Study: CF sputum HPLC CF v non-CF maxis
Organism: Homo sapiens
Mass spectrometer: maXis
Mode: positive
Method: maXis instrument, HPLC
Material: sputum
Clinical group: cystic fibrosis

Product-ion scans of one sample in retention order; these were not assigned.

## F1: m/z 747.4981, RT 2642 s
strong (>30%): 385.2342
medium (5-30%): 184.0742 386.2379
weak (<5%): 185.0762 361.2696 387.2448 603.5414

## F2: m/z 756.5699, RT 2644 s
strong (>30%): 146.9820 184.0728 697.4764
medium (5-30%): 164.9919 361.2721 385.2305 393.2951 394.3023 551.5065 573.4836 574.4874 698.4785 699.4706
weak (<5%): 239.2321

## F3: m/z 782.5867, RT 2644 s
strong (>30%): 146.9814 184.0729 599.4998 600.5004 723.4910 724.4926
medium (5-30%): 203.1868 301.2152 361.2765 387.2878 390.2963 437.1867 577.5220 725.5043

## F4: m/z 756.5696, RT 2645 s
strong (>30%): 146.9819 184.0732 573.4847 697.4760
medium (5-30%): 203.1792 361.2715 385.2338 393.2965 441.2262 551.5039 552.5026 574.4889 575.4873 698.4774

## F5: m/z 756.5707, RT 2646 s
strong (>30%): 146.9818 184.0727 573.4814 697.4790
medium (5-30%): 361.2736 362.2758 385.2357 393.2946 394.3009 500.3079 551.4998 574.4872 575.4870 698.4833

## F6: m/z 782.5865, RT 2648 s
strong (>30%): 146.9815 184.0719 599.5002 723.4883 724.4965
medium (5-30%): 301.2079 361.2720 369.1999 387.2937 437.1918 577.5188 578.5350 580.4192 600.5032

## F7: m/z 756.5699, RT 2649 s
strong (>30%): 146.9817 184.0732 573.4850 697.4789
medium (5-30%): 164.9922 361.2729 362.2756 393.2958 394.3078 500.3082 551.5009 552.5033 574.4847 698.4768

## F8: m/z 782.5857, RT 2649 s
strong (>30%): 146.9814 184.0735 361.2707 599.4993 723.4899 724.5016
medium (5-30%): 97.0998 164.9930 301.2128 387.2981 437.1816 577.5157 578.5122 600.5070

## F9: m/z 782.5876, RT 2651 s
strong (>30%): 146.9812 184.0721 599.5004 723.4916 724.4937
medium (5-30%): 147.1175 301.2120 361.2785 437.1831 467.2535 500.3218 577.5205 578.5330 600.4987

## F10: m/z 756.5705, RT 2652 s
strong (>30%): 146.9815 184.0733 573.4821 697.4784
medium (5-30%): 226.9483 361.2738 385.2390 393.2954 551.5026 552.5051 574.4857 575.4977 698.4767 699.4905

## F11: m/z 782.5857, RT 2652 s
strong (>30%): 146.9819 184.0740 599.5060 723.4904 724.4901
medium (5-30%): 226.9553 322.3551 361.2731 387.2860 388.2910 527.3428 577.5173 600.4965 721.5300

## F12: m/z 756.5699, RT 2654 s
strong (>30%): 146.9818 184.0728 361.2724 573.4828 697.4770
medium (5-30%): 164.9901 203.1798 269.2301 362.2758 393.3013 463.2050 551.5004 574.4907 698.4855

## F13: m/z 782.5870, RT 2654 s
strong (>30%): 146.9823 184.0734 599.5014 600.5073 723.4941
medium (5-30%): 226.9520 361.2687 362.2762 387.2847 430.9204 437.1889 577.5180 724.4983 725.4940

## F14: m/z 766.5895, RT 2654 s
strong (>30%): 146.9826 164.0096 184.0721 186.0779 226.9513 327.2311 707.4963 708.5024
medium (5-30%): 120.9656 362.9240 393.2950 430.9133 709.5098 723.5046

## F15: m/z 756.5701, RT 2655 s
strong (>30%): 146.9814 184.0730 393.2949 573.4829 697.4816
medium (5-30%): 307.2988 361.2737 362.2775 385.2309 392.2959 551.5024 552.5035 574.4940 698.4815

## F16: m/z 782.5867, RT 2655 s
strong (>30%): 146.9818 184.0739 599.5034 723.4921 724.4930
medium (5-30%): 127.1175 361.2745 362.2816 413.3089 500.3179 577.5157 578.5256 600.5021 725.5021

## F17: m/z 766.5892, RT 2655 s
strong (>30%): 146.9817 164.0081 184.0733 226.9509 707.5015 708.5022
medium (5-30%): 109.1022 158.9659 185.0797 362.9285 430.9125 583.5051 625.5210 709.5049

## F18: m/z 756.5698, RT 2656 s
strong (>30%): 146.9823 184.0730 697.4763
medium (5-30%): 164.9913 239.2362 361.2704 362.2773 385.2350 393.3003 551.5070 552.5027 573.4865 574.4855 698.4835

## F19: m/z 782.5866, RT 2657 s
strong (>30%): 146.9824 184.0744 599.5012 723.4966 724.4978
medium (5-30%): 158.9642 226.9526 361.2722 362.9340 387.2875 420.3308 478.3224 577.5151 600.5064

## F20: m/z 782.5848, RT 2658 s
strong (>30%): 146.9827 184.0733 599.5001 600.5005 723.4861
medium (5-30%): 203.1794 226.9554 242.9252 361.2718 362.2823 527.3232 577.5205 724.5051 725.5092

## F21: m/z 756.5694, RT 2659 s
strong (>30%): 146.9828 184.0733 697.4808
medium (5-30%): 226.9557 361.2727 362.2797 393.2963 394.2977 551.5013 552.5068 573.4864 574.4935 698.4786 699.4864

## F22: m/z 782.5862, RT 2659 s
strong (>30%): 146.9809 184.0735 599.5021 723.4959 724.5018
medium (5-30%): 111.1184 361.2729 577.5109 578.5284 600.5011 601.4985 638.5417 722.5227 725.4965

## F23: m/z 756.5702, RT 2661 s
strong (>30%): 146.9822 184.0721 697.4817
medium (5-30%): 158.9655 361.2745 392.3014 393.2979 500.3129 551.5034 552.5016 573.4876 574.4848 698.4849 699.4931

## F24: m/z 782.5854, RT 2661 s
strong (>30%): 146.9826 184.0743 599.5039 723.4919 724.5018
medium (5-30%): 242.9226 361.2840 389.3043 420.3411 526.3354 577.5162 600.5074 601.4996 756.5579

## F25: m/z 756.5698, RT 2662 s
strong (>30%): 146.9819 184.0741 697.4748
medium (5-30%): 185.0751 361.2737 362.2772 385.2358 393.3002 441.2393 551.5056 552.5077 573.4861 574.4854 698.4824

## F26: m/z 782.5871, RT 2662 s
strong (>30%): 146.9817 184.0740 599.4987 723.4962
medium (5-30%): 164.9968 327.2271 361.2706 385.2379 387.2855 577.5162 600.5177 625.5116 724.5023 725.4966

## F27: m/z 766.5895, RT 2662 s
strong (>30%): 146.9831 164.0087 184.0737 226.9517 707.5027 766.5838
medium (5-30%): 327.2290 430.9140 463.1979 561.5187 625.5276 627.5372 708.5025 709.5029

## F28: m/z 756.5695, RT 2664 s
strong (>30%): 146.9810 184.0741 573.4875 697.4819 698.4810
medium (5-30%): 327.2253 361.2720 362.2769 385.2350 393.2971 441.2332 551.4994 552.5099 574.4925

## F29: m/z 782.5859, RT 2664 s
strong (>30%): 146.9828 184.0739 577.5127 599.4995 723.4952
medium (5-30%): 104.1062 185.0752 226.9572 327.2242 361.2703 600.5088 601.5206 724.5008 725.5052

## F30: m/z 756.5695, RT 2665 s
strong (>30%): 146.9815 184.0740 573.4865 697.4768
medium (5-30%): 361.2776 362.2809 393.2953 441.2330 478.3221 500.3122 551.5035 552.4977 574.4885 698.4838

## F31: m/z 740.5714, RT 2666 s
strong (>30%): 184.0746 681.4795
medium (5-30%): 113.0982 146.9817 164.0061 279.2691 327.2176 379.1984 462.3483 535.5012 603.5297 682.4827 683.4996 701.4394

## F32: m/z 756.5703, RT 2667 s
strong (>30%): 146.9810 184.0736 573.4872 697.4775
medium (5-30%): 239.2361 361.2733 362.2741 385.2367 393.2968 551.4998 552.5082 574.4874 698.4790 699.4800

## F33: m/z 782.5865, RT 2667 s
strong (>30%): 146.9814 184.0737 599.5049 723.4908
medium (5-30%): 164.9917 226.9492 361.2719 362.2769 387.2899 577.5150 600.5055 601.4980 724.4888 725.5206

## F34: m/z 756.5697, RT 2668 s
strong (>30%): 146.9822 184.0737 573.4863 697.4771
medium (5-30%): 164.9935 361.2755 385.2343 393.2955 394.3104 441.2414 551.5035 552.5078 574.4917 698.4778

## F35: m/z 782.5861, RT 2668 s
strong (>30%): 146.9824 184.0733 723.4943
medium (5-30%): 203.1819 361.2737 362.2703 387.2954 389.2988 577.5175 599.4992 600.5027 601.5089 724.4907 725.4940

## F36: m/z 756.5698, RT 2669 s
strong (>30%): 146.9820 184.0735 697.4775
medium (5-30%): 147.9821 149.1314 361.2745 362.2750 385.2336 393.2946 551.5081 573.4865 574.4947 698.4819 699.4806

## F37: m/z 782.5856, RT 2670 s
strong (>30%): 146.9818 184.0738 599.5018 723.4905
medium (5-30%): 361.2734 362.2750 420.3292 467.2571 577.5156 578.5114 600.5089 601.5036 724.5024 725.4987

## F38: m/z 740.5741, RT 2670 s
strong (>30%): 146.9823 184.0742 681.4868
medium (5-30%): 164.0053 164.9902 226.9487 279.2620 334.9385 385.2328 535.5011 536.5107 603.5400 682.4796 683.4865

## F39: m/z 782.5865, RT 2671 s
strong (>30%): 146.9827 184.0729 599.4976 723.4939
medium (5-30%): 185.0758 361.2734 388.2820 467.2458 515.2548 577.5173 600.5099 601.5134 724.4999 780.5609

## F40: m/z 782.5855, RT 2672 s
strong (>30%): 146.9822 184.0731 723.4930
medium (5-30%): 185.0744 203.1791 327.2281 361.2712 362.2736 526.3276 577.5279 578.5217 599.4992 724.4955 780.5903

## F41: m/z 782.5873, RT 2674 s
strong (>30%): 146.9806 184.0734 599.5006 723.4966 724.4918
medium (5-30%): 121.1001 226.9509 327.2245 361.2682 363.2904 463.1959 577.5291 600.5032 725.5003

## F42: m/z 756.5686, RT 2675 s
strong (>30%): 146.9823 184.0735 697.4780
medium (5-30%): 164.9916 185.0764 226.9510 361.2736 362.2795 385.2367 393.2957 551.4991 573.4827 574.4885 698.4724

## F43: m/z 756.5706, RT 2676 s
strong (>30%): 146.9805 184.0730 573.4824 697.4796
medium (5-30%): 203.1786 226.9513 361.2737 362.2787 393.2961 394.2985 551.4991 552.4969 574.4916 698.4908

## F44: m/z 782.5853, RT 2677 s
strong (>30%): 146.9814 184.0736 599.5011 723.4930 724.4949
medium (5-30%): 226.9490 361.2716 388.2906 392.2894 420.3180 430.9146 463.1955 577.5143 600.5045

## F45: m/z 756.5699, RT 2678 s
strong (>30%): 146.9818 184.0733 697.4799
medium (5-30%): 137.1303 185.0734 226.9519 361.2737 362.2758 392.2914 393.2966 551.5098 573.4899 574.4850 698.4866

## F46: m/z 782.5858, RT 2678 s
strong (>30%): 146.9807 184.0735 599.5021 723.4930
medium (5-30%): 226.9510 242.9209 327.2296 361.2723 362.2766 577.5104 578.5139 600.5071 724.4965 725.5097

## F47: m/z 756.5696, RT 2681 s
strong (>30%): 146.9822 184.0738
medium (5-30%): 226.9505 361.2734 362.2779 362.9195 363.2845 393.2962 551.4990 552.5037 573.4847 574.4861 697.4850 698.4819

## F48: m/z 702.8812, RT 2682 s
strong (>30%): 184.0743 226.9514 362.9265
medium (5-30%): 158.9650 186.0739 227.9560 294.9407 363.9286 430.9149 437.1947 561.5195 645.3677 646.3788
weak (<5%): 438.1860

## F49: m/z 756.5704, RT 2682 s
strong (>30%): 146.9819 184.0733
medium (5-30%): 164.9885 185.0807 226.9514 361.2717 362.2771 430.9069 551.4987 552.5065 573.4838 574.4885 697.4799 698.4878

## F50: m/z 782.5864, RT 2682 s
strong (>30%): 146.9810 184.0741 723.4941
medium (5-30%): 185.0757 226.9540 361.2705 362.2714 387.2870 393.3021 577.5172 578.5332 599.5023 600.5103 724.4979

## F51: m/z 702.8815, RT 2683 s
strong (>30%): 184.0734 226.9517 362.9279
medium (5-30%): 158.9636 185.0746 430.9138 645.3646
weak (<5%): 50.9181 227.9556 228.9525 294.9420 357.1515 561.5276 563.5313

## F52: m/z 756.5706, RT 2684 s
strong (>30%): 146.9829 184.0734 697.4747
medium (5-30%): 185.0751 203.1765 226.9526 361.2779 362.2796 393.2948 551.5026 573.4868 574.4968 698.4797 699.4786

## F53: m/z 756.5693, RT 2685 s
strong (>30%): 146.9814 184.0743 573.4816
medium (5-30%): 204.1851 226.9511 361.2736 362.2772 392.2935 393.2953 441.2363 551.5062 574.4954 697.4748 698.4789

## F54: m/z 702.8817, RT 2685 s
strong (>30%): 184.0741 226.9516
medium (5-30%): 158.9660 185.0787 227.9529 294.9398 362.9272 430.9142
weak (<5%): 92.9032 104.1064 124.9994 224.8710 228.9549 242.9349

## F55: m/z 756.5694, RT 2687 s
strong (>30%): 146.9821 184.0737 697.4795
medium (5-30%): 185.0750 226.9560 361.2771 362.2812 362.9191 392.2911 393.2958 551.5109 573.4874 574.4911 698.4775

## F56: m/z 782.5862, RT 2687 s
strong (>30%): 146.9821 184.0736 599.5081 723.4954 724.4965
medium (5-30%): 203.1818 226.9534 242.9215 361.2746 362.2781 387.2896 430.9162 577.5220 600.5049

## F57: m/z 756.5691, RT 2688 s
strong (>30%): 146.9814 184.0733 697.4760
medium (5-30%): 203.1791 204.1831 226.9524 361.2722 362.2772 363.2867 392.2898 551.5040 552.5001 573.4811 698.4810

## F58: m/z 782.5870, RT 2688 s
strong (>30%): 146.9828 184.0724 226.9521 361.2730 599.5014 723.4940
medium (5-30%): 242.9253 327.2227 430.9143 577.5183 578.5201 600.5107 601.4988 724.4931

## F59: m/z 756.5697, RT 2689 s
strong (>30%): 146.9824 184.0734 697.4803
medium (5-30%): 226.9517 327.2238 361.2723 362.2718 385.2276 489.2276 551.5001 552.5036 573.4839 574.4933 698.4822

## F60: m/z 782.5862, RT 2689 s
strong (>30%): 146.9817 184.0737 599.5034 723.4943
medium (5-30%): 226.9542 361.2719 362.9343 420.3190 577.5154 578.5195 600.5007 724.4915 779.5450 780.5491

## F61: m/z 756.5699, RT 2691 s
strong (>30%): 146.9815 184.0738 697.4756
medium (5-30%): 185.0721 226.9529 361.2702 362.2749 363.2748 392.2894 551.4988 552.5047 573.4823 574.4910 698.4750

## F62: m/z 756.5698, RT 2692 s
strong (>30%): 146.9826 184.0735 573.4856 697.4761
medium (5-30%): 226.9500 361.2730 362.2799 363.2821 393.2993 489.2286 551.5044 574.4931 698.4788 699.4801

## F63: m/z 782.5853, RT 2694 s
strong (>30%): 146.9820 184.0741 599.4962 723.4955 724.4953
medium (5-30%): 226.9518 361.2769 362.2815 387.2937 388.2829 430.9183 577.5245 601.4952 725.4943

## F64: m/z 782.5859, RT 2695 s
strong (>30%): 146.9825 184.0731 599.5032 723.4943
medium (5-30%): 107.0869 203.1772 226.9535 242.9263 361.2768 362.2788 387.2834 420.3189 600.5060 724.4973

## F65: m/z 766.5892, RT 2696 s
strong (>30%): 146.9833 164.0072 184.0727 226.9521 707.4976
medium (5-30%): 120.9653 185.0815 294.9352 362.9266 430.9180 583.5142 626.5270 708.4984 764.5796

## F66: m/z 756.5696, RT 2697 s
strong (>30%): 146.9816 184.0733 697.4731
medium (5-30%): 137.1378 226.9501 361.2742 362.2758 392.2907 421.2277 551.5046 573.4868 574.4919 698.4843 699.4878

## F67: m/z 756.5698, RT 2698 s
strong (>30%): 146.9819 184.0738 573.4822 697.4780
medium (5-30%): 185.0772 226.9512 361.2753 362.2770 392.3080 393.2942 489.2194 551.5037 574.4855 698.4771

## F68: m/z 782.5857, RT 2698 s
strong (>30%): 146.9814 184.0739 599.4996 723.4919
medium (5-30%): 226.9507 361.2764 362.2723 387.2880 389.2958 601.5045 724.4973 779.5465 780.5375 780.5760

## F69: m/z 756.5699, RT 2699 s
strong (>30%): 146.9825 184.0744
medium (5-30%): 147.9842 361.2731 362.2744 392.2974 500.3095 551.5082 552.5085 573.4828 574.4871 697.4794 698.4769 699.5171

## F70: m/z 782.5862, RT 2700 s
strong (>30%): 146.9819 184.0739 226.9516 599.4980 723.4924
medium (5-30%): 158.9698 361.2703 362.2860 362.9200 420.3331 600.5092 724.4916 725.5135 779.5462

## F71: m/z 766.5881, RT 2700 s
strong (>30%): 164.0101 184.0734 226.9510 362.9285 430.9124
medium (5-30%): 117.0717 120.9659 146.9821 186.0763 283.1931 294.9404 489.0838 707.5000 708.4958

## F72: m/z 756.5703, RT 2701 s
strong (>30%): 146.9820 184.0736
medium (5-30%): 203.1737 361.2722 362.2745 362.9279 393.3002 551.5051 552.5084 573.4822 574.4893 697.4757 698.4753
weak (<5%): 185.0741

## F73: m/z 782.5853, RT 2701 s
strong (>30%): 146.9819 184.0734 226.9526 599.4999 782.5737
medium (5-30%): 361.2736 362.2805 387.2831 420.3297 430.9087 577.5182 578.5203 723.5027 724.5002

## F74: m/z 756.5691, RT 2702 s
strong (>30%): 146.9825 184.0736
medium (5-30%): 119.0850 226.9498 361.2729 362.2734 393.2955 551.5013 552.5104 573.4810 574.4918 697.4774 698.4811
weak (<5%): 500.3041

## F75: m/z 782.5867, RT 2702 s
strong (>30%): 146.9821 184.0745 361.2728 599.4987 723.4931
medium (5-30%): 226.9501 430.9176 577.5181 578.5202 600.4995 724.5007 725.4961 726.5183 779.5492

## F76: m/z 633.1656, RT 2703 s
strong (>30%): 226.9522
medium (5-30%): 158.9646 228.9559 362.9300
weak (<5%): 144.9368 164.0110 227.9543 248.0995 368.8979 371.1006 430.9160 454.3000 489.4351 630.5368

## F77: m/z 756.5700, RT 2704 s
strong (>30%): 146.9815 184.0741
medium (5-30%): 124.9992 164.9902 226.9514 353.2422 361.2762 362.2733 362.9249 551.4977 573.4850 575.4944 697.4740 698.4893

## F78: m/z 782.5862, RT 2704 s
strong (>30%): 146.9817 184.0732 599.5067 723.4941
medium (5-30%): 226.9535 294.9348 361.2682 467.2519 478.3340 577.5248 600.5095 639.5714 724.5082 725.5251

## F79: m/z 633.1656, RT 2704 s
strong (>30%): 226.9519
medium (5-30%): 158.9640
weak (<5%): 99.8601 181.1254 227.1999 227.9540 294.9422 354.2457 361.1859 362.9243 498.9131 542.3733 631.3672

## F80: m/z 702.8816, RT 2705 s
strong (>30%): 184.0734 226.9515
medium (5-30%): 158.9649 185.0763 294.9409 362.9249
weak (<5%): 90.9796 125.0014 130.1321 153.0904 227.9493 364.9277 430.9174 633.1569

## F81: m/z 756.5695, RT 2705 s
strong (>30%): 146.9820 184.0737 573.4819 697.4781
medium (5-30%): 185.0748 203.1828 226.9513 361.2767 362.2765 399.2547 441.2361 551.5041 574.4877 698.4805

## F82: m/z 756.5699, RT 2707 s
strong (>30%): 146.9826 184.0739 697.4814
medium (5-30%): 95.0850 226.9522 294.9454 361.2735 362.2724 392.2912 551.5015 573.4866 574.4945 698.4714 699.4795

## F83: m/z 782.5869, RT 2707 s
strong (>30%): 146.9829 184.0728 723.4924
medium (5-30%): 185.0761 226.9525 361.2720 362.9346 387.2894 420.3252 577.5229 599.4984 600.5048 724.4943 780.5452

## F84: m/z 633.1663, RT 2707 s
strong (>30%): 226.9518
medium (5-30%): 158.9656 227.9574 362.9267
weak (<5%): 153.0636 155.9623 194.1271 199.8360 264.2757 267.2673 290.1135 361.1949 430.9128 631.3277

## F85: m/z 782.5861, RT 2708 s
strong (>30%): 146.9815 184.0726 226.9518 723.4946
medium (5-30%): 158.9632 164.9903 361.2736 389.3040 393.2899 441.2296 599.5045 600.5061 724.5042 725.4896

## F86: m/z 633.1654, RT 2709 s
strong (>30%): 226.9518
medium (5-30%): 158.9657 227.9540 294.9373 362.9299
weak (<5%): 164.9239 216.9241 228.9615 309.1139 339.2789 363.9279 427.2253 430.9226 623.3107

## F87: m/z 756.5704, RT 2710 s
strong (>30%): 146.9811 184.0735 573.4858
medium (5-30%): 226.9528 361.2751 362.2729 363.2806 392.2916 393.2991 551.5043 552.5110 574.4914 697.4781 698.4822

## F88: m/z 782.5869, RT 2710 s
strong (>30%): 146.9816 184.0730 723.4980
medium (5-30%): 185.0743 226.9521 294.9415 361.2732 388.2920 467.2501 577.5131 599.5009 600.5019 724.4976 725.5726

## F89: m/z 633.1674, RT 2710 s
strong (>30%): 226.9521
medium (5-30%): 158.9633 362.9258 430.9124 631.4412
weak (<5%): 226.0677 226.8785 227.9529 242.9220 294.9359 311.2493 364.9142 451.3298 498.8924

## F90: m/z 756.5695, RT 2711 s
strong (>30%): 146.9821 184.0732
medium (5-30%): 226.9499 361.2777 362.2784 399.2604 551.5020 573.4824 574.4839 697.4782 698.4807
weak (<5%): 363.2770 393.2943 441.2405

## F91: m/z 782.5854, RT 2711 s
strong (>30%): 146.9826 184.0730
medium (5-30%): 226.9518 335.3294 361.2760 362.9242 387.2916 430.9176 467.2527 577.5164 599.4971 600.5147 723.4918 724.5022
